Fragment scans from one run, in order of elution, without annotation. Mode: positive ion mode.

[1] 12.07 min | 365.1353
90.978 ... 4
138.056 ... 4
151.072 ... 5
158.962 ... 4
186.181 ... 6
196.070 ... 3
199.128 ... 2
223.021 ... 3
239.160 ... 3
249.114 ... 4
266.289 ... 6
268.114 ... 4
306.894 ... 3
349.309 ... 3
363.198 ... 4
363.239 ... 6
363.299 ... 10
365.139 ... 100

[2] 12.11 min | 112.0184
87.111 ... 17
88.004 ... 54
88.036 ... 15
88.998 ... 18
97.009 ... 100
98.007 ... 33
100.014 ... 13
101.011 ... 19
106.017 ... 23
107.012 ... 17
107.124 ... 5
108.010 ... 13
109.017 ... 33
109.102 ... 20
110.019 ... 13
110.074 ... 9

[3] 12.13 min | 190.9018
104.009 ... 53
107.048 ... 45
123.971 ... 49
126.074 ... 45
128.986 ... 49
133.054 ... 47
148.088 ... 100
150.125 ... 47
151.093 ... 40
151.942 ... 36
164.132 ... 77
164.922 ... 43
167.934 ... 26
190.901 ... 74

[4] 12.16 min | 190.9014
84.045 ... 56
107.048 ... 63
119.050 ... 57
125.073 ... 83
149.082 ... 50
162.103 ... 100
173.123 ... 33
174.089 ... 46
190.904 ... 41

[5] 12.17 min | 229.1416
95.086 ... 2
119.976 ... 1
142.991 ... 2
145.953 ... 3
147.954 ... 4
148.089 ... 2
163.968 ... 1
168.069 ... 1
181.975 ... 3
183.982 ... 3
186.977 ... 3
187.993 ... 1
188.085 ... 2
229.141 ... 100

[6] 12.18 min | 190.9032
84.036 ... 76
104.008 ... 71
123.972 ... 42
125.069 ... 100
163.075 ... 53
174.073 ... 53

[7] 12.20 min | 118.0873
76.936 ... 13
94.942 ... 8
116.028 ... 9
118.085 ... 100

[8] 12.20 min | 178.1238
91.055 ... 4
101.004 ... 4
109.079 ... 7
119.048 ... 10
125.105 ... 5
135.924 ... 6
138.101 ... 8
149.084 ... 7
159.968 ... 7
160.059 ... 14
178.123 ... 100

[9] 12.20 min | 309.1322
130.057 ... 17
179.073 ... 7
180.034 ... 7
181.046 ... 9
196.066 ... 14
207.065 ... 10
214.069 ... 10
253.086 ... 11
267.173 ... 16
274.088 ... 19
293.038 ... 11
307.169 ... 14
307.218 ... 5
309.129 ... 100

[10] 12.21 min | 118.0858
116.973 ... 28
117.960 ... 26
118.037 ... 10
118.086 ... 100

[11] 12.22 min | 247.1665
80.974 ... 5
119.084 ... 12
124.088 ... 100
125.089 ... 7
148.088 ... 28
150.079 ... 9
171.064 ... 12
189.107 ... 6
200.142 ... 16
205.109 ... 14
206.130 ... 15
206.976 ... 11
217.888 ... 10
220.125 ... 12
232.026 ... 13
247.165 ... 100

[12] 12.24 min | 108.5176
80.940 ... 60
91.010 ... 77
98.011 ... 100

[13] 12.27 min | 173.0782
130.064 ... 10
133.931 ... 3
173.078 ... 100

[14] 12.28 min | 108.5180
92.047 ... 100
96.007 ... 53

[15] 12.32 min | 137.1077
95.060 ... 14
96.069 ... 14
117.963 ... 13
117.981 ... 17
125.018 ... 14
137.105 ... 100

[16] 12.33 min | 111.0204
78.999 ... 27
88.007 ... 61
97.011 ... 67
98.003 ... 41
99.857 ... 23
100.010 ... 29
101.008 ... 26
106.014 ... 100
107.011 ... 32
109.018 ... 77

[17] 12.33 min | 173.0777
77.002 ... 5
130.064 ... 32
130.171 ... 8
133.072 ... 11
134.165 ... 4
173.077 ... 100

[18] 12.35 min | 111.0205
88.006 ... 25
97.010 ... 100
106.019 ... 59
109.016 ... 8

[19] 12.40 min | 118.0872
76.933 ... 14
78.033 ... 13
118.087 ... 100

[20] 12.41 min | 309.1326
80.064 ... 7
110.060 ... 9
154.998 ... 10
156.980 ... 6
178.048 ... 5
210.048 ... 7
219.137 ... 6
249.053 ... 3
274.092 ... 4
279.265 ... 6
289.186 ... 5
307.187 ... 14
307.236 ... 9
309.131 ... 100

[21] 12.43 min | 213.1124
84.948 ... 13
129.050 ... 11
130.064 ... 8
130.087 ... 24
145.045 ... 12
213.113 ... 100

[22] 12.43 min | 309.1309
110.064 ... 8
135.007 ... 9
149.138 ... 12
151.034 ... 6
173.985 ... 10
182.050 ... 7
187.133 ... 8
193.988 ... 7
199.006 ... 8
200.032 ... 12
227.034 ... 9
246.093 ... 10
265.052 ... 5
274.087 ... 11
307.152 ... 9
307.224 ... 11
309.129 ... 100

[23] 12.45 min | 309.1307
82.942 ... 7
85.031 ... 10
85.104 ... 10
91.058 ... 9
109.099 ... 6
123.091 ... 11
130.040 ... 9
167.035 ... 16
177.024 ... 10
178.045 ... 8
197.048 ... 9
211.138 ... 8
237.105 ... 7
292.102 ... 8
307.078 ... 8
307.139 ... 8
307.163 ... 15
307.193 ... 8
309.127 ... 100

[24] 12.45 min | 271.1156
174.039 ... 14
184.882 ... 6
189.117 ... 15
212.101 ... 4
213.112 ... 13
216.111 ... 9
228.160 ... 8
231.143 ... 6
232.289 ... 13
254.126 ... 7
269.136 ... 19
269.189 ... 11
271.117 ... 100

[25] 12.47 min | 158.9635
86.063 ... 10
90.978 ... 100

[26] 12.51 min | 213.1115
130.084 ... 7
135.114 ... 6
145.103 ... 8
153.057 ... 5
155.058 ... 7
172.978 ... 7
195.782 ... 9
197.093 ... 7
197.120 ... 8
198.109 ... 5
213.111 ... 100

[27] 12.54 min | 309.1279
79.053 ... 6
116.971 ... 7
215.132 ... 5
236.952 ... 5
248.143 ... 10
261.203 ... 11
264.982 ... 6
274.085 ... 5
295.682 ... 11
307.115 ... 7
307.146 ... 7
307.190 ... 15
309.129 ... 100

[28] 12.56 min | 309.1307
123.079 ... 7
150.056 ... 7
167.032 ... 8
197.026 ... 5
213.110 ... 6
225.044 ... 6
227.133 ... 6
239.830 ... 6
240.954 ... 8
247.090 ... 13
249.178 ... 8
250.093 ... 7
251.105 ... 5
253.091 ... 11
265.038 ... 6
270.276 ... 6
292.095 ... 6
305.684 ... 12
307.150 ... 19
307.182 ... 14
309.131 ... 100

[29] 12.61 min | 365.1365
149.114 ... 5
153.054 ... 3
191.027 ... 3
199.143 ... 4
226.949 ... 5
234.132 ... 2
235.132 ... 3
238.117 ... 2
250.088 ... 3
295.972 ... 3
301.710 ... 4
305.067 ... 3
307.188 ... 4
322.964 ... 3
345.169 ... 3
347.104 ... 6
363.280 ... 4
365.134 ... 100

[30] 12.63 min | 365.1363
163.073 ... 3
186.108 ... 5
226.951 ... 14
241.273 ... 3
243.098 ... 4
265.083 ... 4
266.288 ... 5
268.172 ... 4
270.888 ... 3
284.071 ... 4
284.829 ... 8
300.872 ... 6
319.118 ... 3
322.182 ... 3
349.331 ... 6
350.383 ... 5
363.170 ... 9
363.251 ... 4
365.132 ... 100

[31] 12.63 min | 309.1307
141.053 ... 7
156.055 ... 5
168.059 ... 10
171.064 ... 6
172.079 ... 7
179.072 ... 11
181.062 ... 10
182.045 ... 10
197.194 ... 9
224.143 ... 9
225.111 ... 6
253.142 ... 5
265.155 ... 6
274.088 ... 6
292.041 ... 13
307.090 ... 7
307.127 ... 6
307.164 ... 14
307.270 ... 5
309.130 ... 100

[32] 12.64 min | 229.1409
90.976 ... 2
119.975 ... 3
121.975 ... 2
130.086 ... 2
141.990 ... 2
142.991 ... 2
143.981 ... 2
145.954 ... 5
148.080 ... 2
149.065 ... 1
149.089 ... 2
159.091 ... 2
162.009 ... 1
163.965 ... 11
170.972 ... 3
181.967 ... 2
185.108 ... 2
186.989 ... 4
187.098 ... 1
187.982 ... 5
189.113 ... 2
204.989 ... 2
205.992 ... 2
211.130 ... 8
212.128 ... 1
229.141 ... 100

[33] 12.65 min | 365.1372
146.082 ... 6
152.984 ... 7
162.100 ... 5
195.068 ... 4
219.113 ... 7
233.176 ... 4
253.087 ... 4
263.119 ... 6
306.142 ... 5
338.176 ... 3
363.196 ... 2
365.134 ... 100

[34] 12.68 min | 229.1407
119.981 ... 3
142.992 ... 1
145.957 ... 1
146.120 ... 2
147.955 ... 2
148.087 ... 5
163.945 ... 2
163.965 ... 7
165.965 ... 4
181.970 ... 3
184.886 ... 4
186.979 ... 12
188.202 ... 2
188.977 ... 3
189.113 ... 5
200.963 ... 1
211.126 ... 2
212.136 ... 3
213.116 ... 1
229.141 ... 100

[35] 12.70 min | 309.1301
121.030 ... 7
176.007 ... 7
203.185 ... 6
211.157 ... 5
213.051 ... 5
274.083 ... 4
278.173 ... 6
291.218 ... 7
305.046 ... 7
307.156 ... 4
307.188 ... 12
307.227 ... 6
309.133 ... 100

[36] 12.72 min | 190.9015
84.042 ... 64
85.046 ... 53
87.977 ... 51
104.996 ... 40
107.061 ... 66
125.068 ... 43
135.101 ... 58
151.098 ... 47
166.966 ... 100
167.942 ... 43
167.963 ... 40
173.088 ... 34

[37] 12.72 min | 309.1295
90.974 ... 8
95.082 ... 8
107.968 ... 12
150.056 ... 11
154.989 ... 4
215.012 ... 11
215.057 ... 9
227.109 ... 8
268.134 ... 8
274.102 ... 12
279.257 ... 10
307.125 ... 7
309.128 ... 100

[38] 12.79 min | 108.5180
88.005 ... 100

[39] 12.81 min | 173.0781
130.059 ... 16
131.082 ... 6
173.077 ... 100

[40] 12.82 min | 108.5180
98.945 ... 80
99.513 ... 66
100.515 ... 40
108.517 ... 100

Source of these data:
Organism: Mus musculus
Mass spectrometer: maXis
Health: autism spectrum disorder model
Study: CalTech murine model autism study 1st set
